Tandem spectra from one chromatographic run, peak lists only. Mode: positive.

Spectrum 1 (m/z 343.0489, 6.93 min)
#,mass,Relative intensity
1,181.0187,7
2,191.0014,11
3,199.0278,26
4,209.0122,100
5,223.0300,8
6,227.0228,64
7,241.0405,7
8,245.0350,7
9,279.0354,6
10,325.0387,10
11,343.0518,7

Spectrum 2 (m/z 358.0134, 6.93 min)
#,mass,Relative intensity
1,165.9712,11
2,167.9868,13
3,178.9792,13
4,179.9870,100
5,191.0032,5
6,191.9872,10
7,195.0808,10
8,197.9975,13
9,209.0125,13
10,268.0177,10
11,270.0362,5
12,286.0312,6
13,299.0764,7

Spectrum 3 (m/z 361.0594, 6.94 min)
#,mass,Relative intensity
1,52.0551,6
2,53.9796,5
3,64.0069,6
4,69.0953,6
5,168.8185,6
6,178.9799,10
7,180.9806,13
8,182.9963,14
9,191.0029,30
10,195.0332,9
11,198.9918,26
12,208.2009,6
13,209.0122,100
14,212.0491,7
15,227.0238,13
16,279.8070,6
17,301.0765,26
18,311.0615,11
19,315.1809,7
20,325.0414,8
21,329.0719,7
22,343.0495,7

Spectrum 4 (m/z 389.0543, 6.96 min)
#,mass,Relative intensity
1,191.0017,43
2,209.0123,100
3,227.0226,26
4,325.0390,36
5,343.0516,14

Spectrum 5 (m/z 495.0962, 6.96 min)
#,mass,Relative intensity
1,191.0017,35
2,202.2198,4
3,209.0122,100
4,227.0245,23
5,307.0302,8
6,325.0388,69
7,343.0490,58
8,361.0619,6

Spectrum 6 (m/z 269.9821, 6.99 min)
#,mass,Relative intensity
1,84.9605,31
2,179.9878,9
3,181.0181,5
4,191.0017,45
5,192.0062,5
6,199.0292,17
7,201.9342,5
8,209.0123,100
9,210.0167,7
10,227.0246,22
11,268.0880,5

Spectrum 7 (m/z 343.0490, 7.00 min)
#,mass,Relative intensity
1,163.0078,5
2,166.0730,4
3,181.0181,11
4,191.0016,57
5,199.0292,20
6,209.0124,100
7,210.0170,5
8,227.0232,26
9,325.0414,21
10,335.0400,4

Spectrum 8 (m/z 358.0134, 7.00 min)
#,mass,Relative intensity
1,165.9720,5
2,167.9880,12
3,178.9805,11
4,179.9870,100
5,191.9885,10
6,195.0820,5
7,197.9988,15
8,209.0138,11
9,268.0193,7
10,286.0306,4
11,299.0775,7

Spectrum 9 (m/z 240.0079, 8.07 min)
#,mass,Relative intensity
1,84.9604,5
2,105.0337,100
3,150.9852,4
4,167.9870,33
5,179.0014,9
6,181.0359,4
7,197.0124,23
8,198.0172,4
9,215.0242,4

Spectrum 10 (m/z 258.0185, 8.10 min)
#,mass,Relative intensity
1,105.0341,8
2,179.0015,36
3,197.0123,100
4,198.0169,14
5,215.0244,19

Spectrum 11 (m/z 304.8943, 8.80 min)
#,mass,Relative intensity
1,90.9775,6
2,155.1550,4
3,185.0498,13
4,203.0604,7
5,211.0652,5
6,223.0662,20
7,241.0747,100
8,259.0854,97
9,277.0961,30

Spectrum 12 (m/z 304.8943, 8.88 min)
#,mass,Relative intensity
1,227.0955,55
2,245.1061,100
3,259.1241,8
4,263.1165,23

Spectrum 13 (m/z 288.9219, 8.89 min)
#,mass,Relative intensity
1,98.0643,5
2,110.0368,4
3,155.0159,5
4,160.9918,17
5,176.9862,12
6,179.0529,10
7,195.0025,5
8,211.1185,42
9,229.1285,100
10,243.0689,6
11,247.1392,43

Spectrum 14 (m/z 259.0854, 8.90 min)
#,mass,Relative intensity
1,209.0849,11
2,227.0957,100
3,241.1112,5
4,243.0905,4
5,245.1062,68

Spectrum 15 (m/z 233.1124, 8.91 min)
#,mass,Relative intensity
1,50.9412,17
2,78.8998,20
3,84.9604,100
4,106.9167,17
5,130.9865,18
6,141.1343,18
7,176.1923,19
8,221.7931,19
9,233.1141,43

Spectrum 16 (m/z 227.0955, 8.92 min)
#,mass,Relative intensity
1,114.8796,5
2,124.0224,6
3,148.8711,5
4,209.0859,12
5,227.0956,100

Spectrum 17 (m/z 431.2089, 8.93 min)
#,mass,Relative intensity
1,179.0518,10
2,225.0574,18
3,243.0680,100
4,244.0711,6
5,257.0835,30
6,261.0784,19
7,275.0939,7

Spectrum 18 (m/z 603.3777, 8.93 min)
#,mass,Relative intensity
1,227.0956,15
2,245.1063,100
3,246.1094,4
4,259.1218,6
5,263.1167,26
6,415.2370,37

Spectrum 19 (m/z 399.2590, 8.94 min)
#,mass,Relative intensity
1,211.1181,24
2,229.1286,100
3,230.1306,7
4,243.1443,6
5,247.1392,48
6,248.1415,4
7,399.2595,9

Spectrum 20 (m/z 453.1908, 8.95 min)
#,mass,Relative intensity
1,87.0740,8
2,141.1083,7
3,211.1303,100
4,283.0625,10
5,386.1254,8
6,386.1857,9

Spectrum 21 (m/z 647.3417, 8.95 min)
#,mass,Relative intensity
1,233.1125,42
2,437.2189,31
3,457.1850,19
4,459.2010,100
5,460.2076,7

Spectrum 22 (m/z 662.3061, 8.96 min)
#,mass,Relative intensity
1,233.1125,100
2,234.1158,7
3,474.1658,20
4,475.1713,29

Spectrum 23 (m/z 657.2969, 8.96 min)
#,mass,Relative intensity
1,438.1421,4
2,455.1440,12
3,467.1404,78
4,468.1466,9
5,469.1558,35
6,485.1513,100
7,486.1603,14
8,487.1667,41

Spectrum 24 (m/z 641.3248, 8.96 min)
#,mass,Relative intensity
1,437.2229,7
2,453.1827,16
3,459.2034,6
4,469.1770,30
5,471.1942,100
6,472.1981,5

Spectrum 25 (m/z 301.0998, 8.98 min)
#,mass,Relative intensity
1,152.0232,6
2,160.8445,6
3,179.9650,6
4,233.1125,100
5,254.0849,7
6,267.8772,6

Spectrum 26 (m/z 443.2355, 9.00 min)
#,mass,Relative intensity
1,50.0724,22
2,85.0730,19
3,90.9772,26
4,227.8851,19
5,233.1021,22
6,233.1142,100
7,267.1636,22
8,273.1967,23
9,306.1484,21
10,307.3334,21
11,321.2532,22

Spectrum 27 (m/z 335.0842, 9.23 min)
#,mass,Relative intensity
1,62.8966,6
2,84.9606,6
3,90.9774,7
4,267.0970,100
5,268.8755,6
6,286.1138,7
7,296.8762,7
8,307.0877,28
9,320.1408,6

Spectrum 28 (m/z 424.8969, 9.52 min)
#,mass,Relative intensity
1,61.0146,5
2,88.0047,6
3,90.9774,100
4,97.0594,5
5,127.0571,5
6,158.1701,5
7,209.0691,5
8,211.8069,5
9,220.9364,25
10,387.1005,6

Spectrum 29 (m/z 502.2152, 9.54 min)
#,mass,Relative intensity
1,86.0972,11
2,104.1072,89
3,146.9819,21
4,229.1801,14
5,353.1101,6
6,375.1546,100
7,376.1585,7

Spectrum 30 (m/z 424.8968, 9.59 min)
#,mass,Relative intensity
1,90.9775,100
2,129.0594,5
3,161.2023,5
4,210.2477,5
5,220.9365,32
6,246.0311,5
7,386.1876,6

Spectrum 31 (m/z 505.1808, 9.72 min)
#,mass,Relative intensity
1,437.1936,100
2,438.1980,12

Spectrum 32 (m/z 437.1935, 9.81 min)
#,mass,Relative intensity
1,64.9356,1
2,88.9958,1
3,90.9772,4
4,94.0713,1
5,112.8728,1
6,303.1200,15
7,304.1266,1
8,341.2001,1
9,386.2159,1
10,394.3310,1
11,395.0853,1
12,437.1971,100

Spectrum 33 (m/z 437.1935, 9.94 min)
#,mass,Relative intensity
1,54.9383,1
2,90.9774,5
3,303.1204,12
4,339.7425,1
5,386.2350,2
6,386.2635,2
7,437.1973,100

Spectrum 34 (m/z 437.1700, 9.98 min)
#,mass,Relative intensity
1,90.9774,25
2,97.0822,7
3,107.8500,6
4,160.0682,7
5,173.8146,8
6,187.0258,7
7,303.1221,13
8,358.2385,7
9,386.1602,8
10,437.1721,100

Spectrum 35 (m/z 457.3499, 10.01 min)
#,mass,Relative intensity
1,65.9194,5
2,90.9773,6
3,124.9703,5
4,188.0988,6
5,220.1162,6
6,313.0036,6
7,363.7312,6
8,457.3495,100

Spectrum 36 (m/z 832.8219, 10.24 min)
#,mass,Relative intensity
1,60.0647,4
2,68.0307,4
3,84.0108,5
4,90.9774,22
5,102.8519,5
6,112.9455,5
7,220.9349,36
8,221.1534,6
9,226.9526,7
10,288.9220,100
11,360.8219,5
12,386.9490,7
13,386.9797,6
14,387.0063,7
15,575.1587,6

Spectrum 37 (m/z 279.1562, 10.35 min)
#,mass,Relative intensity
1,80.9485,14
2,84.9605,24
3,149.0235,100
4,158.9280,27
5,176.9390,17
6,186.9243,12
7,201.0465,16
8,204.9348,14
9,219.0571,56
10,232.9297,10

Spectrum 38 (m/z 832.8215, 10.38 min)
#,mass,Relative intensity
1,90.9773,9
2,158.9648,8
3,208.7681,4
4,220.9364,26
5,226.9534,4
6,288.9221,100
7,386.9876,4
8,428.1818,4
9,620.7565,4
10,706.5823,5

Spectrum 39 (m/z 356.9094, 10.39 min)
#,mass,Relative intensity
1,90.9774,100
2,220.9363,15
3,311.1910,4

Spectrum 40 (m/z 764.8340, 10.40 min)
#,mass,Relative intensity
1,90.9774,21
2,158.9646,5
3,220.9347,38
4,288.9220,100

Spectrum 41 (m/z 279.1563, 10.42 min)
#,mass,Relative intensity
1,80.9486,26
2,84.9604,36
3,149.0234,98
4,158.9279,45
5,176.9387,24
6,186.9241,17
7,201.0480,21
8,204.9349,16
9,219.0570,100
10,220.0619,5
11,222.9459,5
12,232.9302,15

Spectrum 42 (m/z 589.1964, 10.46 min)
#,mass,Relative intensity
1,54.0106,4
2,61.0899,5
3,62.0316,5
4,64.9314,5
5,90.9772,20
6,110.0336,5
7,164.0043,5
8,199.0330,5
9,220.9356,8
10,267.7557,5
11,302.9282,5
12,358.2727,7
13,386.8331,5
14,456.5436,5
15,589.1960,100

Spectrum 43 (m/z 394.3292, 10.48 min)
#,mass,Relative intensity
1,76.0715,78
2,78.0737,74
3,90.9774,100
4,96.9300,85
5,146.1193,83
6,175.0804,70
7,298.7208,85
8,371.4134,82

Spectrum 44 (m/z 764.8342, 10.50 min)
#,mass,Relative intensity
1,90.9774,22
2,158.9651,5
3,220.9343,30
4,288.9221,100

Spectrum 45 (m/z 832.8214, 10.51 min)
#,mass,Relative intensity
1,76.9438,5
2,90.9773,7
3,220.9344,30
4,226.9528,6
5,241.7909,4
6,288.9221,100
7,360.3259,7
8,386.8051,6
9,386.8392,6
10,386.8704,5
11,386.8961,6
12,391.1893,4
13,397.1928,4
14,434.2372,4
15,686.1376,5
16,704.4983,4
17,707.4772,6

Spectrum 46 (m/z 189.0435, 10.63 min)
#,mass,Relative intensity
1,62.9389,4
2,69.9274,5
3,83.8830,4
4,84.9600,100
5,95.9824,4
6,177.0177,4

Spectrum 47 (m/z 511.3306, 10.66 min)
#,mass,Relative intensity
1,90.9770,8
2,185.0123,34
3,203.0228,100
4,217.0381,8
5,221.0333,29
6,325.1689,25
7,343.1794,81
8,344.1837,5
9,357.1955,4
10,361.1897,9

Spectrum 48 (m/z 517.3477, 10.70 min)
#,mass,Relative intensity
1,54.0784,4
2,90.9774,28
3,114.9117,5
4,183.1120,4
5,196.1876,4
6,285.2219,4
7,309.2047,8
8,449.3608,100
9,450.3667,22

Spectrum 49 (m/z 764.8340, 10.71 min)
#,mass,Relative intensity
1,90.9775,21
2,220.9344,41
3,226.9545,4
4,288.9219,100

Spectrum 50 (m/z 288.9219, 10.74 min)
#,mass,Relative intensity
1,90.9769,100
2,173.5176,17
3,173.5272,21

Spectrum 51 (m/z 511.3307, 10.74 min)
#,mass,Relative intensity
1,90.9768,9
2,185.0122,31
3,203.0228,100
4,217.0382,8
5,220.9347,5
6,221.0334,30
7,325.1687,27
8,343.1791,80
9,344.1830,6
10,357.1950,10
11,361.1899,8

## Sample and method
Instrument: Thermo Fusion
Material: metabolite standards
Run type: standard
Title: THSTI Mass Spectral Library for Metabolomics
